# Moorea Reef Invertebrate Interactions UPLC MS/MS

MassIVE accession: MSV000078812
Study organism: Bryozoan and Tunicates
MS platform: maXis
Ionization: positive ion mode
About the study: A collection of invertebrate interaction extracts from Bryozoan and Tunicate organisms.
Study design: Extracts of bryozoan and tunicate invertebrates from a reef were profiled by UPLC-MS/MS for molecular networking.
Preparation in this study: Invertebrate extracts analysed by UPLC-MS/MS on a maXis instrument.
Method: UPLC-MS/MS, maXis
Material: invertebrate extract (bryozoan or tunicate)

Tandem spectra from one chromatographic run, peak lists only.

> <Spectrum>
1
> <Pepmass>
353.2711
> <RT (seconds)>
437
m=121.1029 i=79,
m=167.0686 i=89,
m=172.9527 i=100,
m=184.0672 i=94,
m=192.9609 i=83,
m=194.9053 i=92,
m=212.9190 i=81,
m=225.9401 i=83,
m=228.9728 i=83,
m=246.0590 i=81,
m=248.9377 i=94,
m=259.0618 i=92,
m=266.9611 i=89,
m=286.9133 i=100

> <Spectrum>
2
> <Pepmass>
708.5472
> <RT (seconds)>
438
m=119.0868 i=98,
m=184.0690 i=92,
m=264.2706 i=71,
m=315.1123 i=75,
m=327.0834 i=75,
m=388.2414 i=80,
m=393.8391 i=92,
m=431.2131 i=85,
m=434.2873 i=88,
m=562.8307 i=71,
m=572.5311 i=81,
m=574.4792 i=69,
m=628.5588 i=69,
m=706.4858 i=100

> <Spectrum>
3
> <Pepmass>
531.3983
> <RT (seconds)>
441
m=209.0452 i=13,
m=228.2321 i=100,
m=229.2290 i=39,
m=230.2811 i=11,
m=237.0916 i=11,
m=300.2962 i=11,
m=327.1629 i=11,
m=334.1285 i=11,
m=377.9344 i=12,
m=424.1183 i=12,
m=453.7881 i=12,
m=470.4367 i=11,
m=511.2141 i=11,
m=531.3973 i=71

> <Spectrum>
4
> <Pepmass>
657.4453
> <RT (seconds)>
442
m=219.1694 i=37,
m=259.1666 i=66,
m=267.1232 i=75,
m=268.1211 i=44,
m=323.1848 i=100,
m=324.2017 i=34,
m=324.2482 i=29,
m=415.1736 i=40,
m=433.1918 i=35,
m=471.2375 i=41,
m=520.5097 i=38,
m=527.3017 i=27,
m=528.2994 i=27,
m=530.2625 i=29

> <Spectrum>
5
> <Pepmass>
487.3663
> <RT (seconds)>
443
m=256.2637 i=20,
m=257.2676 i=13,
m=301.8524 i=12,
m=317.2025 i=12,
m=339.3622 i=14,
m=362.0996 i=12,
m=375.3018 i=16,
m=399.1144 i=14,
m=427.4013 i=13,
m=450.3962 i=12,
m=455.2126 i=12,
m=457.3539 i=14,
m=485.2935 i=18,
m=487.3593 i=100

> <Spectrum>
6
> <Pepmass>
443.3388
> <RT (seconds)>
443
m=71.9362 i=13,
m=149.1322 i=17,
m=163.0568 i=15,
m=178.9892 i=11,
m=193.1075 i=13,
m=205.1951 i=13,
m=257.2595 i=12,
m=262.0895 i=11,
m=294.3014 i=13,
m=302.2050 i=11,
m=312.3239 i=11,
m=341.2371 i=11,
m=347.2448 i=18,
m=443.3340 i=100

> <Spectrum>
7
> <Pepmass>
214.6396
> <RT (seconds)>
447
m=109.1017 i=35,
m=112.9874 i=43,
m=130.9992 i=100,
m=134.9422 i=34,
m=145.0960 i=31,
m=147.0913 i=36,
m=150.9640 i=31,
m=156.9607 i=30,
m=167.0187 i=42,
m=170.0119 i=30,
m=179.9401 i=59,
m=184.9855 i=18,
m=188.0168 i=23,
m=198.1617 i=35

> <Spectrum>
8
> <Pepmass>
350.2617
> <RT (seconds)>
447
m=56.9560 i=25,
m=107.0877 i=33,
m=112.0293 i=46,
m=131.0025 i=44,
m=219.1735 i=60,
m=223.0431 i=45,
m=223.0669 i=27,
m=231.1412 i=100,
m=259.1158 i=31,
m=260.2086 i=29,
m=275.1270 i=27,
m=295.1946 i=32,
m=296.1975 i=26,
m=331.2163 i=55

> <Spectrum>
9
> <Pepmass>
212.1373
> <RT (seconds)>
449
m=97.9867 i=42,
m=104.9457 i=52,
m=109.0001 i=32,
m=112.9965 i=71,
m=119.0888 i=53,
m=127.0397 i=15,
m=130.1227 i=20,
m=130.9993 i=100,
m=133.0017 i=47,
m=136.0444 i=38,
m=183.0861 i=60,
m=191.0371 i=24

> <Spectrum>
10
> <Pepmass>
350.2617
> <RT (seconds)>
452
m=131.0942 i=31,
m=137.0277 i=32,
m=213.1892 i=35,
m=219.1738 i=71,
m=231.1421 i=37,
m=272.2585 i=32,
m=282.3233 i=35,
m=295.1914 i=66,
m=313.2067 i=100,
m=313.2692 i=38,
m=317.1401 i=43,
m=331.2127 i=57,
m=335.1509 i=47,
m=348.2010 i=38

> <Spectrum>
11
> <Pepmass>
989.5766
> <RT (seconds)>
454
m=349.1451 i=7,
m=349.2103 i=7,
m=353.2618 i=10,
m=373.2099 i=7,
m=448.7180 i=10,
m=638.7981 i=7,
m=655.3931 i=7,
m=658.5232 i=7,
m=659.2861 i=100,
m=660.2852 i=44,
m=661.2842 i=11,
m=677.3001 i=17,
m=678.2840 i=7,
m=864.1470 i=9

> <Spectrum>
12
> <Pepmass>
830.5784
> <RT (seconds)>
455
m=168.0651 i=11,
m=182.9277 i=14,
m=184.0734 i=100,
m=186.0805 i=13,
m=204.0941 i=12,
m=213.0411 i=12,
m=353.2647 i=25,
m=437.2896 i=15,
m=463.7567 i=14,
m=482.3618 i=15,
m=499.3344 i=17,
m=502.4914 i=11,
m=600.5792 i=13,
m=644.4913 i=14

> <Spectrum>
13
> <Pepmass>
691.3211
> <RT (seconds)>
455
m=115.0880 i=73,
m=135.1137 i=32,
m=159.0788 i=58,
m=267.1239 i=32,
m=352.2404 i=34,
m=367.1992 i=49,
m=379.3311 i=51,
m=380.3261 i=59,
m=397.3352 i=100,
m=408.2235 i=30,
m=411.3553 i=38,
m=421.2845 i=31,
m=550.4943 i=32,
m=689.4283 i=31

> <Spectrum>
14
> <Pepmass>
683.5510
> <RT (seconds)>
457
m=184.0762 i=5,
m=240.2316 i=5,
m=351.2239 i=8,
m=353.2655 i=100,
m=354.2672 i=40,
m=355.2590 i=9,
m=376.2540 i=5,
m=501.4616 i=5,
m=527.3145 i=7,
m=527.3577 i=5,
m=529.3235 i=6,
m=622.4056 i=7,
m=680.4262 i=5,
m=681.4122 i=16

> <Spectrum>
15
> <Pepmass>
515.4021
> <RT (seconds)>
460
m=231.1434 i=6,
m=239.2379 i=3,
m=240.1387 i=4,
m=348.1939 i=3,
m=350.2562 i=100,
m=350.7586 i=50,
m=351.2582 i=14,
m=351.7612 i=10,
m=352.2562 i=4,
m=359.2597 i=4,
m=359.7606 i=9,
m=387.2388 i=4

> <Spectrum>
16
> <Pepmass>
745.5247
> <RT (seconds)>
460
m=184.0724 i=97,
m=313.2010 i=16,
m=367.3177 i=17,
m=369.2307 i=28,
m=387.2393 i=24,
m=413.2650 i=21,
m=415.2336 i=100,
m=416.2379 i=24,
m=417.2410 i=19,
m=418.2888 i=17,
m=433.2441 i=24,
m=607.4586 i=22,
m=625.4741 i=22,
m=626.4717 i=19

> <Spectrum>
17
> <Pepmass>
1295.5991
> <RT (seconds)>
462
m=204.0824 i=20,
m=523.4366 i=20,
m=527.8508 i=22,
m=549.4720 i=23,
m=553.2653 i=26,
m=625.4508 i=21,
m=632.4290 i=28,
m=655.3344 i=26,
m=659.2892 i=100,
m=660.2795 i=50,
m=737.5508 i=39,
m=831.5132 i=22,
m=977.9222 i=21,
m=1072.8192 i=21

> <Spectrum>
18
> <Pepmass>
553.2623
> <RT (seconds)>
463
m=121.0605 i=43,
m=137.0601 i=51,
m=138.0538 i=53,
m=184.0735 i=45,
m=256.2171 i=46,
m=256.2622 i=70,
m=341.1784 i=85,
m=349.2301 i=42,
m=363.3000 i=42,
m=369.3345 i=100,
m=407.7469 i=49,
m=419.1849 i=43,
m=420.1830 i=57,
m=551.5064 i=52

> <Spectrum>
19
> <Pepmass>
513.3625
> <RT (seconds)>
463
m=154.0886 i=51,
m=184.0724 i=68,
m=195.0246 i=62,
m=241.2405 i=67,
m=262.1278 i=51,
m=283.2639 i=56,
m=348.1938 i=100,
m=349.1223 i=58,
m=350.7594 i=68,
m=360.6775 i=59,
m=363.7398 i=60,
m=367.1862 i=51,
m=389.2538 i=58,
m=487.5952 i=54

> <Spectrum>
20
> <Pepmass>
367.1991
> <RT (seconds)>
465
m=132.9902 i=49,
m=151.0008 i=45,
m=185.0370 i=53,
m=225.0827 i=45,
m=238.1796 i=81,
m=259.1224 i=53,
m=268.1614 i=45,
m=299.1903 i=45,
m=320.2523 i=54,
m=320.8933 i=54,
m=324.2512 i=57,
m=338.2365 i=100,
m=339.2445 i=80,
m=356.2385 i=44

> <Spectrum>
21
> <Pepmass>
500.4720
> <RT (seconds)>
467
m=93.0711 i=39,
m=105.0927 i=22,
m=157.1009 i=20,
m=197.1306 i=20,
m=200.1968 i=51,
m=226.9422 i=21,
m=244.2246 i=52,
m=262.2412 i=23,
m=268.1849 i=18,
m=283.2639 i=68,
m=284.2652 i=25,
m=356.3401 i=21,
m=385.1961 i=19,
m=500.4702 i=100

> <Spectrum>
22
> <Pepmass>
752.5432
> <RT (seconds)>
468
m=67.0150 i=17,
m=126.0534 i=21,
m=184.0724 i=100,
m=294.3190 i=16,
m=363.2896 i=16,
m=365.3168 i=20,
m=388.1333 i=16,
m=443.3334 i=17,
m=609.5184 i=21,
m=611.5001 i=41,
m=612.5089 i=24,
m=613.5099 i=20,
m=626.5919 i=18,
m=709.5037 i=20

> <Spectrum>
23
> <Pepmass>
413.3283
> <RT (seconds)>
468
m=126.1405 i=9,
m=157.0984 i=15,
m=174.9020 i=9,
m=184.0737 i=10,
m=195.1196 i=10,
m=213.1808 i=11,
m=228.1494 i=10,
m=228.2345 i=13,
m=269.1859 i=9,
m=288.6821 i=10,
m=335.1004 i=9,
m=340.4152 i=9,
m=393.0036 i=10,
m=413.3241 i=100

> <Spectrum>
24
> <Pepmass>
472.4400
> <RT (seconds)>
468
m=95.0890 i=9,
m=131.0892 i=8,
m=147.1233 i=11,
m=174.0875 i=9,
m=177.1635 i=9,
m=187.2030 i=14,
m=200.0119 i=9,
m=227.1977 i=9,
m=232.1565 i=10,
m=283.2617 i=100,
m=284.2681 i=29,
m=349.2051 i=8,
m=363.1873 i=10,
m=374.9866 i=8

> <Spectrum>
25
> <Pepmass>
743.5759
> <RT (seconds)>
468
m=125.1306 i=9,
m=136.0657 i=8,
m=184.0723 i=100,
m=185.0799 i=9,
m=186.0796 i=8,
m=360.2595 i=10,
m=366.3060 i=9,
m=428.7807 i=8,
m=561.5068 i=8,
m=570.5305 i=9,
m=572.5077 i=14,
m=601.5505 i=8,
m=602.5656 i=8,
m=679.4101 i=13

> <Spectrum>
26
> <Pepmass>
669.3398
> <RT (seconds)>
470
m=108.0865 i=35,
m=138.0588 i=33,
m=159.1215 i=36,
m=191.1255 i=38,
m=291.2592 i=41,
m=369.1795 i=53,
m=382.3282 i=35,
m=387.2598 i=39,
m=504.4464 i=34,
m=548.5549 i=34,
m=557.2100 i=37,
m=613.2758 i=100,
m=614.2673 i=40,
m=667.3966 i=38

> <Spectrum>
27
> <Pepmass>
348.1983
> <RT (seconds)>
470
m=139.0772 i=67,
m=179.1438 i=42,
m=212.2205 i=46,
m=219.1730 i=84,
m=220.1748 i=69,
m=239.1849 i=59,
m=252.9742 i=56,
m=273.1224 i=63,
m=291.1676 i=45,
m=302.8903 i=42,
m=318.1316 i=44,
m=318.2097 i=52,
m=335.1561 i=100,
m=348.1947 i=46

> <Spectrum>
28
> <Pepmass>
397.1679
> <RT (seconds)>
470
m=147.1188 i=100,
m=153.0539 i=69,
m=161.1375 i=61,
m=191.1043 i=55,
m=221.0551 i=58,
m=235.0716 i=62,
m=252.2345 i=56,
m=308.1642 i=53,
m=321.2112 i=54,
m=339.2233 i=58,
m=341.0757 i=62,
m=343.1941 i=92,
m=357.1441 i=57,
m=364.2491 i=52

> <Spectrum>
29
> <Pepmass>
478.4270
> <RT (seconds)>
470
m=45.9012 i=23,
m=134.0915 i=18,
m=200.1992 i=100,
m=200.9495 i=25,
m=202.9195 i=22,
m=234.1151 i=18,
m=252.1082 i=23,
m=289.0232 i=20,
m=313.2759 i=26,
m=385.7114 i=22,
m=410.1772 i=21,
m=459.3770 i=21,
m=475.3330 i=19,
m=478.4244 i=21

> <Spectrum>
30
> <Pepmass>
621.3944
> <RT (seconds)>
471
m=168.0882 i=78,
m=226.9459 i=73,
m=258.1791 i=86,
m=261.2594 i=84,
m=276.2405 i=91,
m=309.1808 i=77,
m=325.1046 i=84,
m=337.2051 i=81,
m=438.6672 i=73,
m=455.1702 i=72,
m=467.2864 i=100,
m=481.2309 i=91,
m=563.3773 i=84,
m=585.4193 i=78

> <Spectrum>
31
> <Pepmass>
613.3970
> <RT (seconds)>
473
m=104.1061 i=49,
m=195.1017 i=100,
m=212.1451 i=38,
m=235.1375 i=47,
m=256.2622 i=64,
m=264.2839 i=41,
m=265.1965 i=37,
m=284.3287 i=37,
m=324.0907 i=38,
m=338.3336 i=44,
m=347.2339 i=40,
m=348.2342 i=51,
m=363.2287 i=52,
m=386.8723 i=38

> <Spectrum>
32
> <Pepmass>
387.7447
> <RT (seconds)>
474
m=165.0518 i=21,
m=177.1844 i=24,
m=184.0727 i=23,
m=233.0236 i=21,
m=235.1202 i=21,
m=262.2409 i=22,
m=280.3016 i=35,
m=321.0434 i=24,
m=323.2961 i=21,
m=330.2097 i=22,
m=341.1779 i=100,
m=342.1957 i=45,
m=359.1837 i=22,
m=360.1928 i=32

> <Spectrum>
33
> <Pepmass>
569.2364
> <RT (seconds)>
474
m=106.0469 i=52,
m=158.9659 i=48,
m=184.0843 i=62,
m=202.0674 i=53,
m=234.9068 i=56,
m=256.2651 i=52,
m=274.2639 i=100,
m=302.2085 i=51,
m=325.2696 i=67,
m=345.7527 i=51,
m=351.2368 i=64,
m=384.3489 i=55,
m=419.3351 i=51,
m=567.2656 i=55

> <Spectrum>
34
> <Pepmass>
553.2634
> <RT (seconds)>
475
m=104.1089 i=5,
m=120.9695 i=3,
m=135.0072 i=2,
m=184.0706 i=2,
m=201.9034 i=3,
m=256.2635 i=15,
m=341.1752 i=3,
m=363.8503 i=3,
m=367.3261 i=4,
m=391.7500 i=3,
m=419.1829 i=5,
m=434.2916 i=3,
m=551.4300 i=3,
m=553.2569 i=100

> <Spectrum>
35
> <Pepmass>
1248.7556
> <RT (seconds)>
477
m=580.4164 i=20,
m=581.4191 i=11,
m=582.4267 i=6,
m=691.3130 i=100,
m=691.4171 i=4,
m=692.3163 i=34,
m=693.3195 i=8

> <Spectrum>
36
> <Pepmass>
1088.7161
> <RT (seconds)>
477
m=449.5397 i=24,
m=456.3251 i=31,
m=558.4340 i=100,
m=559.4371 i=73,
m=560.4467 i=57,
m=562.2695 i=28,
m=604.8809 i=24,
m=659.2850 i=27,
m=691.3126 i=85,
m=692.3394 i=30,
m=845.8331 i=25,
m=952.1645 i=25,
m=978.8313 i=27,
m=999.7570 i=24

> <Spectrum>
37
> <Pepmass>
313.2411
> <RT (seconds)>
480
m=99.0431 i=45,
m=103.0492 i=27,
m=110.9753 i=30,
m=127.0351 i=100,
m=155.0801 i=27,
m=174.9002 i=28,
m=196.0897 i=29,
m=196.1649 i=27,
m=220.0207 i=19,
m=229.1862 i=33,
m=260.0451 i=35,
m=261.8701 i=27,
m=284.1536 i=33,
m=302.1560 i=20

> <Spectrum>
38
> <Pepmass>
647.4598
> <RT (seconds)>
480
m=100.1105 i=47,
m=129.9888 i=50,
m=180.2097 i=43,
m=220.8239 i=42,
m=259.1860 i=69,
m=335.2209 i=100,
m=360.2996 i=40,
m=392.2848 i=49,
m=436.6898 i=54,
m=461.8087 i=49,
m=498.6987 i=65,
m=515.2366 i=44,
m=520.5248 i=52,
m=530.3207 i=45

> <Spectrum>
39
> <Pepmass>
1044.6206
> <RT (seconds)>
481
m=221.1765 i=48,
m=222.1792 i=60,
m=249.1669 i=26,
m=250.1777 i=84,
m=251.1799 i=42,
m=266.1696 i=49,
m=362.3034 i=22,
m=406.2956 i=30,
m=408.3069 i=100,
m=409.3013 i=39,
m=410.3145 i=39,
m=411.3029 i=79,
m=659.2844 i=56,
m=660.2895 i=30

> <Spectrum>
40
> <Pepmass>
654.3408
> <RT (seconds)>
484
m=97.0637 i=37,
m=120.9651 i=38,
m=140.0570 i=38,
m=259.1911 i=80,
m=309.0935 i=41,
m=335.0926 i=43,
m=375.2284 i=98,
m=402.2558 i=46,
m=535.3998 i=40,
m=581.2463 i=100,
m=582.2487 i=85,
m=583.2443 i=47,
m=637.3032 i=95,
m=638.3056 i=85

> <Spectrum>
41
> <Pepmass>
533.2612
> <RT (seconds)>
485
m=251.1584 i=7,
m=296.2599 i=7,
m=315.1584 i=6,
m=375.7606 i=7,
m=383.3164 i=10,
m=388.1995 i=7,
m=403.2737 i=7,
m=450.2487 i=6,
m=487.2787 i=6,
m=505.2495 i=8,
m=515.2432 i=56,
m=516.2455 i=19,
m=517.2480 i=8,
m=533.2545 i=100

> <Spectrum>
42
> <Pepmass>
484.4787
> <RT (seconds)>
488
m=54.9301 i=5,
m=106.9829 i=5,
m=198.8878 i=5,
m=227.2022 i=5,
m=228.2310 i=100,
m=229.2325 i=11,
m=246.2412 i=7,
m=255.2315 i=24,
m=256.2612 i=15,
m=265.2835 i=5,
m=283.1891 i=5,
m=283.2623 i=65,
m=284.2640 i=17,
m=382.2925 i=5

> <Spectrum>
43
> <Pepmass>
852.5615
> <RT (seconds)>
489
m=86.1012 i=46,
m=111.0404 i=50,
m=184.0772 i=97,
m=236.1673 i=56,
m=322.1239 i=48,
m=381.3054 i=51,
m=401.2667 i=57,
m=409.2869 i=47,
m=520.1791 i=56,
m=555.4231 i=52,
m=669.4908 i=100,
m=793.4714 i=50,
m=794.4927 i=69,
m=850.5496 i=51

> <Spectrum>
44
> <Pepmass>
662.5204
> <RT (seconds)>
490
m=84.9405 i=36,
m=97.1026 i=81,
m=121.1004 i=38,
m=159.1134 i=35,
m=184.0724 i=85,
m=265.2602 i=37,
m=293.2849 i=63,
m=301.2109 i=40,
m=338.6874 i=34,
m=355.7606 i=34,
m=381.2980 i=80,
m=520.5076 i=41,
m=521.4916 i=89,
m=522.4971 i=100

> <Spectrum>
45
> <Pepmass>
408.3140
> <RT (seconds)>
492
m=78.0440 i=36,
m=108.0408 i=35,
m=134.0982 i=51,
m=134.1442 i=31,
m=149.1102 i=32,
m=150.0947 i=36,
m=164.1073 i=35,
m=173.0953 i=45,
m=178.1196 i=43,
m=194.1341 i=31,
m=250.1790 i=100,
m=251.1762 i=35,
m=291.2180 i=31,
m=333.2488 i=35

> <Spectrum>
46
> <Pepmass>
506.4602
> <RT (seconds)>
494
m=100.0111 i=21,
m=137.0414 i=19,
m=173.1364 i=19,
m=200.1990 i=92,
m=228.1847 i=23,
m=228.2315 i=100,
m=229.2312 i=31,
m=237.1117 i=32,
m=246.1573 i=24,
m=301.2111 i=21,
m=305.2375 i=20,
m=323.2240 i=28,
m=378.2933 i=33,
m=506.4567 i=89

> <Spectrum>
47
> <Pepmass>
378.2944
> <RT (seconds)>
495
m=111.1178 i=50,
m=112.0280 i=45,
m=121.0304 i=54,
m=149.0104 i=49,
m=217.1497 i=32,
m=223.0483 i=37,
m=245.1600 i=100,
m=254.1614 i=47,
m=266.1682 i=31,
m=268.1675 i=36,
m=323.2239 i=92,
m=341.2331 i=80,
m=341.3009 i=61,
m=359.2465 i=56

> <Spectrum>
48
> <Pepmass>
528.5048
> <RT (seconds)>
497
m=104.9741 i=16,
m=228.0464 i=16,
m=228.2295 i=25,
m=244.2248 i=67,
m=272.2565 i=100,
m=283.2608 i=61,
m=284.2624 i=38,
m=284.9991 i=18,
m=285.1670 i=16,
m=311.2929 i=58,
m=312.2921 i=17,
m=467.4679 i=20,
m=513.2286 i=22,
m=515.2359 i=23

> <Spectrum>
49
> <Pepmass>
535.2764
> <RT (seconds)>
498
m=181.1241 i=10,
m=316.0589 i=9,
m=346.1666 i=8,
m=358.4410 i=8,
m=363.3151 i=8,
m=436.2787 i=8,
m=437.6965 i=8,
m=457.2299 i=8,
m=457.7957 i=9,
m=479.2671 i=8,
m=507.2711 i=14,
m=515.2473 i=16,
m=533.2501 i=33,
m=535.2697 i=100

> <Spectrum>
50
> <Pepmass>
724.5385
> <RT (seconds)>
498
m=109.0998 i=14,
m=111.1179 i=19,
m=184.0725 i=70,
m=185.0791 i=15,
m=341.2513 i=16,
m=361.2704 i=100,
m=362.2784 i=34,
m=364.2587 i=41,
m=381.2959 i=22,
m=543.4274 i=16,
m=583.5064 i=22,
m=584.5137 i=18,
m=667.4292 i=15,
m=721.4880 i=17

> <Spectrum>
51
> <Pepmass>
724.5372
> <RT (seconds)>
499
m=107.0960 i=16,
m=121.1029 i=26,
m=161.1347 i=16,
m=184.0723 i=100,
m=204.0881 i=23,
m=225.2604 i=16,
m=261.2528 i=24,
m=361.2731 i=79,
m=362.2828 i=40,
m=365.2589 i=20,
m=381.2982 i=22,
m=441.2659 i=18,
m=443.2557 i=18,
m=583.5058 i=31

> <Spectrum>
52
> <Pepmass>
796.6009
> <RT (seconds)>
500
m=73.9627 i=7,
m=125.0013 i=6,
m=184.0727 i=100,
m=185.0759 i=12,
m=264.2705 i=6,
m=361.2634 i=6,
m=365.3218 i=6,
m=381.2958 i=36,
m=382.2925 i=8,
m=405.2958 i=8,
m=439.3753 i=7,
m=443.2708 i=10,
m=663.5184 i=6,
m=794.6090 i=13

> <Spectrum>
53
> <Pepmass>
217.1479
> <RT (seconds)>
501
m=98.9737 i=37,
m=113.0596 i=53,
m=131.0030 i=100,
m=149.1516 i=54

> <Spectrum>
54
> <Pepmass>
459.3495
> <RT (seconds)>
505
m=112.0846 i=48,
m=169.1058 i=56,
m=173.0967 i=48,
m=200.2029 i=77,
m=251.1678 i=59,
m=284.9998 i=49,
m=321.2110 i=51,
m=323.2175 i=50,
m=342.8741 i=51,
m=371.1635 i=66,
m=409.2067 i=50,
m=422.3669 i=48,
m=457.3041 i=50,
m=459.3452 i=100

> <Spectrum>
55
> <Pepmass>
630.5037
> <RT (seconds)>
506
m=128.1475 i=37,
m=209.1918 i=36,
m=270.8196 i=33,
m=284.3252 i=32,
m=290.2585 i=39,
m=307.1558 i=36,
m=328.3195 i=100,
m=352.3187 i=43,
m=356.3511 i=53,
m=357.3955 i=38,
m=384.3783 i=41,
m=511.1690 i=40,
m=515.3235 i=34,
m=628.5991 i=34

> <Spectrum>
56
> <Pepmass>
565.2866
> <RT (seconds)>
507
m=104.1071 i=29,
m=166.0855 i=16,
m=184.0715 i=31,
m=226.9500 i=19,
m=231.1329 i=15,
m=252.0259 i=17,
m=403.3016 i=16,
m=416.2942 i=17,
m=469.3716 i=16,
m=482.3661 i=16,
m=543.3077 i=17,
m=563.3486 i=24,
m=563.3861 i=35,
m=565.2800 i=100

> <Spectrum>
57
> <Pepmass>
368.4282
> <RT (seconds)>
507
m=85.0324 i=7,
m=103.0696 i=5,
m=118.9219 i=7,
m=125.0993 i=9,
m=132.9996 i=13,
m=143.1027 i=7,
m=154.9416 i=11,
m=157.0957 i=10,
m=159.1164 i=6,
m=184.0754 i=12,
m=245.0244 i=7,
m=261.1309 i=3,
m=339.2157 i=9,
m=368.4252 i=100

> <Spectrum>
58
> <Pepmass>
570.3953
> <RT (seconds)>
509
m=65.9527 i=35,
m=177.0069 i=53,
m=185.1589 i=29,
m=226.9497 i=33,
m=240.2299 i=33,
m=256.2629 i=38,
m=257.2571 i=60,
m=316.2288 i=28,
m=330.1480 i=34,
m=527.3396 i=60,
m=528.3567 i=43,
m=529.3619 i=100,
m=530.3806 i=33,
m=567.2894 i=36

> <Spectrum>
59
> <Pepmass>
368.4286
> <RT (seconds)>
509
m=117.0703 i=11,
m=136.9321 i=8,
m=145.1058 i=15,
m=148.0822 i=11,
m=158.1062 i=10,
m=172.0201 i=9,
m=175.0620 i=10,
m=177.0254 i=15,
m=219.0661 i=10,
m=233.1114 i=9,
m=269.2145 i=13,
m=281.0344 i=9,
m=366.3316 i=9,
m=368.4243 i=100

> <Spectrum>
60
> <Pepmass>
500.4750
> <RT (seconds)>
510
m=97.0636 i=8,
m=106.0919 i=8,
m=109.1123 i=8,
m=149.0616 i=10,
m=158.9607 i=13,
m=161.1297 i=9,
m=196.0760 i=8,
m=256.2578 i=12,
m=259.2314 i=10,
m=283.2599 i=34,
m=311.2921 i=100,
m=312.3019 i=14,
m=451.3291 i=9,
m=498.4797 i=12

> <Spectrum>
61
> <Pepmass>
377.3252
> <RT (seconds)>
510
m=121.1028 i=42,
m=129.0631 i=36,
m=133.1096 i=34,
m=156.0900 i=33,
m=157.0970 i=100,
m=159.1271 i=35,
m=160.1163 i=41,
m=163.1456 i=42,
m=173.1318 i=33,
m=179.9456 i=35,
m=211.1551 i=41,
m=268.1843 i=42,
m=303.1010 i=33,
m=344.3004 i=34

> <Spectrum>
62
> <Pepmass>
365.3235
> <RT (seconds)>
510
m=73.0997 i=51,
m=76.9985 i=51,
m=95.0887 i=56,
m=98.9855 i=53,
m=109.0977 i=51,
m=123.1205 i=72,
m=131.9510 i=61,
m=141.0661 i=71,
m=144.0869 i=72,
m=147.1132 i=56,
m=149.0185 i=100,
m=158.0992 i=55,
m=160.1214 i=58,
m=355.6862 i=54

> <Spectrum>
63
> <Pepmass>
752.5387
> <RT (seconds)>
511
m=164.0051 i=10,
m=184.0714 i=100,
m=294.2767 i=9,
m=365.3031 i=15,
m=385.2278 i=9,
m=407.1681 i=13,
m=611.5002 i=41,
m=612.5090 i=16,
m=614.5710 i=9,
m=695.4616 i=10,
m=705.4819 i=11,
m=715.4501 i=9,
m=750.5828 i=10,
m=752.5468 i=12

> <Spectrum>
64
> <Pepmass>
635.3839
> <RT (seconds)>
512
m=107.0834 i=42,
m=158.9599 i=38,
m=209.0788 i=35,
m=226.9502 i=60,
m=269.1013 i=55,
m=293.1837 i=34,
m=306.0367 i=36,
m=325.1573 i=49,
m=325.2864 i=36,
m=380.2991 i=33,
m=406.3295 i=32,
m=632.4125 i=51,
m=633.4218 i=58,
m=635.3790 i=100

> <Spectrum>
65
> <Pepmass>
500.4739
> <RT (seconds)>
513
m=158.9630 i=23,
m=173.0751 i=22,
m=201.0840 i=22,
m=214.2160 i=24,
m=219.9732 i=24,
m=226.9489 i=26,
m=257.2618 i=22,
m=283.2589 i=41,
m=311.2920 i=100,
m=339.1595 i=22,
m=370.2010 i=22,
m=443.3479 i=23,
m=494.3723 i=25,
m=498.4923 i=33

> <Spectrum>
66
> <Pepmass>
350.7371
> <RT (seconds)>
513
m=184.0693 i=100,
m=234.2206 i=41,
m=238.2159 i=37,
m=250.2567 i=36,
m=265.2763 i=38,
m=276.1305 i=48,
m=282.8973 i=51,
m=295.1062 i=53,
m=295.1507 i=49,
m=326.7891 i=44,
m=329.1469 i=36,
m=329.7209 i=59,
m=331.2141 i=39,
m=348.1967 i=45

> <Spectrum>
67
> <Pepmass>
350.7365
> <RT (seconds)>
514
m=123.0387 i=70,
m=131.0886 i=87,
m=170.1026 i=83,
m=184.0696 i=70,
m=193.9925 i=55,
m=227.1642 i=81,
m=257.0995 i=79,
m=263.2301 i=75,
m=308.2646 i=64,
m=323.9108 i=72,
m=332.1092 i=70,
m=339.2845 i=100,
m=349.1665 i=58,
m=349.1926 i=57

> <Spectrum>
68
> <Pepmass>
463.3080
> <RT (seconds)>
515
m=109.1080 i=29,
m=126.1423 i=26,
m=141.0612 i=19,
m=181.0196 i=18,
m=189.1612 i=25,
m=227.0353 i=18,
m=251.1987 i=21,
m=299.2278 i=28,
m=351.1720 i=37,
m=355.2696 i=26,
m=367.2034 i=18,
m=406.2017 i=18,
m=450.2391 i=20,
m=463.3021 i=100

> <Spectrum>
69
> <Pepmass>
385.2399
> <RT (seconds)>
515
m=135.1156 i=34,
m=145.9670 i=46,
m=163.1479 i=34,
m=184.0758 i=34,
m=184.1208 i=33,
m=198.1365 i=37,
m=199.1457 i=42,
m=211.1491 i=60,
m=217.0803 i=34,
m=285.0461 i=32,
m=331.2109 i=32,
m=341.1739 i=100,
m=343.1843 i=34,
m=375.2085 i=36

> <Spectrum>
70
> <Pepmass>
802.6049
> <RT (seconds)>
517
m=158.9679 i=16,
m=184.0718 i=100,
m=185.0743 i=34,
m=214.9724 i=18,
m=278.2532 i=15,
m=338.3106 i=24,
m=367.3184 i=52,
m=368.3250 i=18,
m=379.8844 i=15,
m=421.2993 i=15,
m=612.4948 i=17,
m=617.5605 i=19,
m=663.5734 i=15,
m=743.4607 i=20

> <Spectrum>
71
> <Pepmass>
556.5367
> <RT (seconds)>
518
m=130.0022 i=10,
m=146.1134 i=9,
m=163.1162 i=10,
m=226.2576 i=10,
m=229.0593 i=9,
m=256.2575 i=10,
m=266.2815 i=9,
m=283.2621 i=88,
m=284.2711 i=10,
m=288.9204 i=15,
m=300.2866 i=100,
m=301.2922 i=20,
m=318.2975 i=11,
m=494.4961 i=18

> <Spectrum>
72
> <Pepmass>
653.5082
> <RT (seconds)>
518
m=121.1003 i=10,
m=140.0477 i=14,
m=171.1156 i=14,
m=207.9960 i=10,
m=242.9327 i=9,
m=258.2200 i=23,
m=334.3162 i=11,
m=496.4439 i=27,
m=497.4514 i=10,
m=514.4575 i=100,
m=515.4583 i=24,
m=597.2233 i=9,
m=650.5288 i=9,
m=650.6179 i=10

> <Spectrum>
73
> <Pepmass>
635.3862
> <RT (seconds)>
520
m=134.0980 i=27,
m=226.9520 i=100,
m=291.1668 i=28,
m=307.1483 i=52,
m=335.2521 i=26,
m=337.3327 i=35,
m=383.3624 i=26,
m=421.2264 i=34,
m=441.3701 i=27,
m=574.3403 i=26,
m=575.3513 i=33,
m=576.3488 i=59,
m=581.2424 i=39,
m=632.4077 i=61

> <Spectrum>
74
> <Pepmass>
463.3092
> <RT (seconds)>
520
m=81.0112 i=38,
m=203.9686 i=48,
m=253.1286 i=44,
m=262.9270 i=42,
m=271.7265 i=53,
m=293.1318 i=46,
m=311.1805 i=37,
m=329.2413 i=38,
m=335.1356 i=37,
m=351.1829 i=100,
m=357.3234 i=55,
m=394.2927 i=35,
m=435.4980 i=35,
m=461.3246 i=38

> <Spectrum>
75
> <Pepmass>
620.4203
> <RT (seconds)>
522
m=133.0887 i=80,
m=210.1157 i=65,
m=226.9573 i=74,
m=235.0922 i=68,
m=295.1578 i=59,
m=316.2814 i=61,
m=343.3153 i=59,
m=363.1707 i=58,
m=474.4559 i=66,
m=492.4795 i=59,
m=592.3102 i=66,
m=616.4049 i=76,
m=617.5671 i=100,
m=618.5321 i=59

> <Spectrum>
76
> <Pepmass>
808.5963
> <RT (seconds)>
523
m=169.8407 i=7,
m=183.8861 i=6,
m=184.0718 i=100,
m=185.0797 i=9,
m=226.9513 i=13,
m=244.9989 i=6,
m=263.1268 i=6,
m=274.2336 i=7,
m=544.3361 i=9,
m=571.3123 i=7,
m=753.4825 i=8,
m=806.4679 i=6,
m=806.5728 i=6,
m=808.5855 i=15

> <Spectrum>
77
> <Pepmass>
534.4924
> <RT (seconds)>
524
m=150.8638 i=6,
m=167.1172 i=6,
m=175.1092 i=5,
m=179.9988 i=6,
m=180.9260 i=6,
m=205.0067 i=5,
m=228.2308 i=11,
m=229.2374 i=9,
m=256.2612 i=100,
m=257.2644 i=20,
m=321.2032 i=6,
m=399.2647 i=6,
m=532.3604 i=8,
m=532.8608 i=9

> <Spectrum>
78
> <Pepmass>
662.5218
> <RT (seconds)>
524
m=95.0852 i=13,
m=162.1182 i=13,
m=230.9601 i=14,
m=293.2907 i=13,
m=297.2118 i=15,
m=356.1963 i=13,
m=367.3293 i=13,
m=409.2823 i=15,
m=460.0196 i=14,
m=521.4911 i=100,
m=522.4877 i=54,
m=523.4941 i=17,
m=660.4682 i=17,
m=660.9330 i=13

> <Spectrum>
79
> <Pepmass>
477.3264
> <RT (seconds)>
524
m=80.0883 i=29,
m=141.9556 i=27,
m=153.0508 i=47,
m=171.0574 i=28,
m=179.1672 i=27,
m=179.9695 i=28,
m=205.1862 i=31,
m=222.8947 i=35,
m=228.9032 i=27,
m=253.0694 i=31,
m=305.1784 i=38,
m=361.2025 i=28,
m=365.1892 i=100,
m=366.1932 i=51

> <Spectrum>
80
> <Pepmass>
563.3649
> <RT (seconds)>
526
m=179.0667 i=27,
m=182.0594 i=18,
m=197.0792 i=45,
m=226.9483 i=20,
m=402.2868 i=22,
m=403.8321 i=19,
m=451.2185 i=24,
m=503.2430 i=59,
m=504.2666 i=25,
m=531.2374 i=35,
m=532.2407 i=26,
m=560.3901 i=33,
m=561.4000 i=28,
m=563.3573 i=100

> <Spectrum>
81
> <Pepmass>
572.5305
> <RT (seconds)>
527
m=123.0496 i=10,
m=148.0989 i=8,
m=156.0028 i=9,
m=163.0778 i=9,
m=181.0477 i=9,
m=207.1394 i=9,
m=236.0690 i=9,
m=283.2610 i=100,
m=284.2661 i=43,
m=285.2660 i=10,
m=286.2827 i=13,
m=311.2896 i=12,
m=321.1385 i=9,
m=480.4882 i=11

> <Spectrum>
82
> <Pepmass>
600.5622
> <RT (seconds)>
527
m=136.0883 i=32,
m=153.0925 i=33,
m=203.1455 i=34,
m=277.1960 i=32,
m=284.2272 i=32,
m=300.2934 i=100,
m=301.2878 i=72,
m=329.2371 i=40,
m=340.2046 i=40,
m=341.1958 i=72,
m=470.7114 i=33,
m=538.5168 i=47,
m=597.6004 i=41,
m=598.5839 i=35

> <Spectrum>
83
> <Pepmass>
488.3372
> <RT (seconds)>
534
m=123.0454 i=82,
m=129.0563 i=78,
m=133.1003 i=73,
m=158.9632 i=75,
m=163.1023 i=67,
m=171.1160 i=100,
m=271.1433 i=65,
m=275.1701 i=72,
m=283.2560 i=75,
m=319.6581 i=57,
m=402.3389 i=58,
m=485.3895 i=95,
m=485.7961 i=68,
m=486.4934 i=58

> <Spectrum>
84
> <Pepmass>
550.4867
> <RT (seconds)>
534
m=135.1134 i=42,
m=163.1481 i=43,
m=184.0670 i=43,
m=221.1197 i=39,
m=239.1813 i=37,
m=256.2616 i=39,
m=268.2299 i=65,
m=278.8911 i=37,
m=299.9028 i=40,
m=317.3403 i=43,
m=382.2888 i=100,
m=384.3055 i=39,
m=413.2615 i=89,
m=478.3070 i=46

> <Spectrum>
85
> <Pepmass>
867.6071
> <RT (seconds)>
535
m=184.0700 i=5,
m=413.2670 i=4,
m=474.3528 i=13,
m=475.3544 i=7,
m=477.3173 i=100,
m=477.3932 i=3,
m=478.3219 i=24,
m=479.3284 i=6,
m=802.5289 i=5,
m=803.5441 i=5

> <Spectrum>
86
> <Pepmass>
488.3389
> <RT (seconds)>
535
m=166.0928 i=30,
m=216.9340 i=24,
m=261.1818 i=24,
m=283.3060 i=28,
m=330.8889 i=41,
m=389.3241 i=31,
m=395.2567 i=26,
m=423.3025 i=24,
m=445.3275 i=25,
m=448.3167 i=26,
m=455.3942 i=24,
m=473.1616 i=24,
m=485.8221 i=25,
m=488.3330 i=100

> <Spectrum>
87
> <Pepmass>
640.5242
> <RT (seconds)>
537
m=145.0985 i=24,
m=249.1226 i=31,
m=268.9598 i=25,
m=298.1590 i=28,
m=311.2998 i=54,
m=318.1875 i=28,
m=338.3417 i=100,
m=388.2457 i=24,
m=426.2008 i=24,
m=477.3185 i=46,
m=477.8198 i=30,
m=543.4041 i=25,
m=583.1011 i=25,
m=637.4847 i=86

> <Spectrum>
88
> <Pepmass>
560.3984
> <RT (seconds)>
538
m=236.1297 i=67,
m=256.2668 i=25,
m=303.1521 i=26,
m=305.1705 i=28,
m=388.2387 i=26,
m=448.2644 i=39,
m=500.3693 i=100,
m=501.3776 i=43,
m=503.3291 i=30,
m=535.2723 i=32,
m=557.5281 i=35,
m=558.3719 i=38,
m=558.4423 i=32,
m=558.5296 i=29

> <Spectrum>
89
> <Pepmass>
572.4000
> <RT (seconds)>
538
m=247.1269 i=28,
m=248.1264 i=41,
m=249.1396 i=29,
m=266.1404 i=87,
m=272.2623 i=28,
m=297.2804 i=29,
m=314.2968 i=29,
m=400.2408 i=72,
m=460.2648 i=100,
m=461.2817 i=32,
m=512.3659 i=59,
m=513.3698 i=29,
m=524.4999 i=31,
m=570.5424 i=30

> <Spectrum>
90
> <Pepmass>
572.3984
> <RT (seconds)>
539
m=220.1328 i=43,
m=242.2460 i=46,
m=243.2434 i=35,
m=248.1285 i=80,
m=249.1304 i=33,
m=256.2690 i=27,
m=266.1343 i=88,
m=267.1402 i=37,
m=300.2860 i=27,
m=317.1738 i=41,
m=400.2411 i=100,
m=460.2643 i=98,
m=512.3690 i=51,
m=513.3704 i=45

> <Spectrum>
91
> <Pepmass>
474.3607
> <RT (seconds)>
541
m=124.0978 i=22,
m=171.0146 i=18,
m=184.0698 i=16,
m=189.1751 i=17,
m=251.0981 i=17,
m=252.0193 i=17,
m=253.0718 i=16,
m=361.2066 i=18,
m=362.2275 i=100,
m=363.2324 i=55,
m=402.6702 i=19,
m=444.3546 i=16,
m=471.3533 i=18,
m=472.3372 i=23
